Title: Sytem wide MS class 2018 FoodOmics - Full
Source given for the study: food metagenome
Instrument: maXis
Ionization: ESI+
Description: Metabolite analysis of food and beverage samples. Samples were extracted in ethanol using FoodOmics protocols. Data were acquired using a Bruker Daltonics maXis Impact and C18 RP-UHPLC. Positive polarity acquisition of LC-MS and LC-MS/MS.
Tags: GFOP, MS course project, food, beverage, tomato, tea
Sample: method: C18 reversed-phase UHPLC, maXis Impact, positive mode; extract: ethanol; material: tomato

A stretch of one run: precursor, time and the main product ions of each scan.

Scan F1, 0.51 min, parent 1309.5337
Mass | rel. int.
----- | -----
292.117 | 3.7
310.129 | 55.9
311.131 | 9.4
328.139 | 100.0
329.142 | 17.4
330.144 | 2.6

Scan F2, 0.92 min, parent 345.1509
Mass | rel. int.
----- | -----
136.076 | 13.1
165.088 | 6.1
166.090 | 3.8
183.099 | 100.0
184.102 | 8.6
188.068 | 4.4
200.069 | 10.8
203.055 | 4.8
327.141 | 4.9
345.151 | 72.1

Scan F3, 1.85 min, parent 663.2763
Mass | rel. int.
----- | -----
130.064 | 5.1
158.096 | 52.6
159.099 | 3.6
168.081 | 4.7
188.072 | 12.5
189.072 | 2.7
214.086 | 40.2
215.090 | 5.6
231.112 | 100.0
232.115 | 17.8

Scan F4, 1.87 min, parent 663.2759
Mass | rel. int.
----- | -----
130.066 | 3.3
144.083 | 2.6
158.096 | 56.7
159.100 | 5.4
168.082 | 2.7
188.070 | 15.5
214.086 | 37.8
215.088 | 7.5
231.113 | 100.0
232.116 | 15.2

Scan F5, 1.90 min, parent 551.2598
Mass | rel. int.
----- | -----
130.066 | 4.5
144.083 | 3.8
158.096 | 60.7
159.099 | 5.5
168.079 | 4.2
188.071 | 18.3
214.086 | 36.4
215.090 | 8.8
231.113 | 100.0
232.116 | 9.4

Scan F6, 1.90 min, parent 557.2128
Mass | rel. int.
----- | -----
130.068 | 6.0
144.077 | 6.8
158.098 | 58.7
159.099 | 12.5
188.070 | 18.7
214.084 | 31.2
215.087 | 9.6
231.112 | 100.0
232.118 | 13.9
265.151 | 6.0

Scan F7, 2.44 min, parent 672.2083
Mass | rel. int.
----- | -----
240.055 | 11.1
250.038 | 19.2
268.049 | 48.4
269.051 | 11.3
286.061 | 100.0
287.063 | 13.1
381.119 | 8.7
443.111 | 17.6
461.123 | 91.2
462.128 | 18.7

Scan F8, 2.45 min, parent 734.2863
Mass | rel. int.
----- | -----
137.059 | 67.4
145.048 | 11.9
179.070 | 54.6
180.086 | 11.0
197.081 | 35.7
373.185 | 5.3
376.162 | 33.5
377.167 | 6.8
381.116 | 100.0
382.117 | 5.9

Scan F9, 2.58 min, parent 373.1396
Mass | rel. int.
----- | -----
128.072 | 12.7
138.057 | 6.2
166.086 | 10.8
194.084 | 8.3
200.076 | 5.6
214.085 | 9.0
218.082 | 8.1
295.108 | 6.4
371.173 | 6.9
373.138 | 100.0

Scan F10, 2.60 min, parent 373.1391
Mass | rel. int.
----- | -----
128.069 | 5.5
129.072 | 5.5
136.076 | 5.6
138.053 | 7.6
158.094 | 7.1
160.076 | 5.6
166.087 | 16.5
218.082 | 6.0
355.124 | 6.7
373.140 | 100.0

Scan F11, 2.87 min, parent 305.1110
Mass | rel. int.
----- | -----
144.080 | 13.5
171.091 | 8.3
195.092 | 10.3
212.070 | 8.0
213.103 | 39.3
237.102 | 10.3
241.097 | 56.3
285.124 | 100.0
286.127 | 19.5
303.134 | 9.9

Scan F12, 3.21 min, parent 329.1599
Mass | rel. int.
----- | -----
221.105 | 34.0
224.094 | 33.2
231.089 | 30.4
241.059 | 31.3
249.103 | 80.8
267.114 | 66.1
277.097 | 61.5
285.123 | 61.4
295.108 | 100.0
313.119 | 38.6
